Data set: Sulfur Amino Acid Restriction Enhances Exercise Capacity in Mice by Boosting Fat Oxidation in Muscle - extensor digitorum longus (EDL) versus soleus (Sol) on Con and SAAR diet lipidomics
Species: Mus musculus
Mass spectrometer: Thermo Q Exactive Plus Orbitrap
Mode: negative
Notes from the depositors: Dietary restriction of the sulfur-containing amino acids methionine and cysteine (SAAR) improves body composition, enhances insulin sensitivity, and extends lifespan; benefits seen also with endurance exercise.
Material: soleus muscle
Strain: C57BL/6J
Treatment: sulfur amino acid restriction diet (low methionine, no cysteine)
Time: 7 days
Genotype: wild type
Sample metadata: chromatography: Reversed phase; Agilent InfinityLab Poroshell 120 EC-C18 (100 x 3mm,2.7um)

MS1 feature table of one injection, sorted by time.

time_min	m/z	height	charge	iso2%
7.77	511.364	1.6e5	-	-
7.77	500.359	1.5e5	-	-
7.77	443.338	1.2e5	-	-
7.77	492.201	1.0e5	-	-
7.77	465.182	9.8e4	-	-
7.77	482.048	9.3e4	-	-
7.77	567.391	8.3e4	-	-
7.77	224.827	6.9e4	-	-
7.80	233.043	5.2e5	-	-
7.80	371.140	3.3e5	-	-
7.80	627.370	3.0e5	1	-
7.80	649.351	2.8e5	-	-
7.80	362.237	2.3e5	-	-
7.80	221.889	2.2e5	-	-
7.80	477.187	1.9e5	1	-
7.80	497.349	1.6e5	-	-
7.80	611.434	1.6e5	-	-
7.80	472.027	1.6e5	-	-
7.80	409.169	1.4e5	-	-
7.80	398.158	1.3e5	-	-
7.80	373.137	1.2e5	-	-
7.80	595.312	1.2e5	-	-
7.80	413.195	9.9e4	-	-
7.80	569.406	9.6e4	-	-
7.80	645.387	9.5e4	-	-
7.80	631.401	8.8e4	-	-
7.80	382.305	8.7e4	-	-
7.80	425.218	7.2e4	-	-
7.80	493.353	7.0e4	-	-
7.80	474.307	6.8e4	-	-
7.82	482.348	4.4e5	1	-
7.82	385.296	3.7e5	1	-
7.82	379.248	3.6e5	1	-
7.82	441.322	2.7e5	-	-
7.82	379.285	2.6e5	-	-
7.82	371.317	1.5e5	-	-
7.82	322.239	1.4e5	-	-
7.82	481.354	1.3e5	-	-
7.82	437.327	1.3e5	-	-
7.82	534.034	1.2e5	-	-
7.82	319.218	1.2e5	-	-
7.82	422.327	1.1e5	-	-
7.82	559.190	7.4e4	-	-
7.82	269.072	7.4e4	-	-
7.82	489.277	7.2e4	-	-
7.84	411.312	4.8e5	1	-
7.84	285.244	4.1e5	1	-
7.84	303.197	3.6e5	1	-
7.84	427.210	3.4e5	1	-
7.84	313.001	3.2e5	-	-
7.84	469.354	2.3e5	1	-
7.84	510.042	2.0e5	-	-
7.84	233.265	2.0e5	-	-
7.84	219.892	1.7e5	-	-
7.84	397.159	1.2e5	-	-
7.84	555.391	1.1e5	-	-
7.84	361.239	8.9e4	-	-
7.84	372.218	8.5e4	-	-
7.84	375.254	7.2e4	-	-
7.84	452.347	6.8e4	-	-
7.84	463.306	6.8e4	-	-
7.87	309.244	3.2e5	1	-
7.87	399.312	2.7e5	-	-
7.87	430.354	2.2e5	-	-
7.87	552.331	1.9e5	1	-
7.87	303.233	1.6e5	-	-
7.87	557.338	1.6e5	-	-
7.87	423.074	1.3e5	-	-
7.87	601.362	1.2e5	-	-
7.87	344.223	8.7e4	-	-
7.87	357.171	7.5e4	-	-
7.89	513.310	2.4e5	-	-
7.89	543.317	1.2e5	-	-
7.89	329.161	1.2e5	-	-
7.89	490.035	1.1e5	-	-
7.89	488.038	1.0e5	-	-
7.89	424.178	9.1e4	-	-
7.89	339.401	7.9e4	-	-
7.89	583.385	6.6e4	-	-
7.91	425.258	5.8e5	1	-
7.91	469.284	3.7e5	1	-
7.91	553.281	3.0e5	1	-
7.91	421.204	2.3e5	1	-
7.91	539.396	8.9e4	-	-
7.91	443.244	6.7e4	-	-
7.94	555.319	3.8e5	1	-
7.94	349.238	3.3e5	1	-
7.94	261.150	3.1e5	-	-
7.94	374.291	1.7e5	-	-
7.94	329.212	1.6e5	-	-
7.94	236.988	1.4e5	-	-
7.94	383.317	1.1e5	-	-
7.94	238.985	9.5e4	-	-
7.94	449.290	8.8e4	-	-
7.94	301.239	7.5e4	-	-
7.96	291.160	5.0e5	1	-
7.96	483.369	1.7e5	1	-
7.96	403.262	1.3e5	-	-
7.96	631.470	1.3e5	-	-
7.96	222.158	1.0e5	-	-
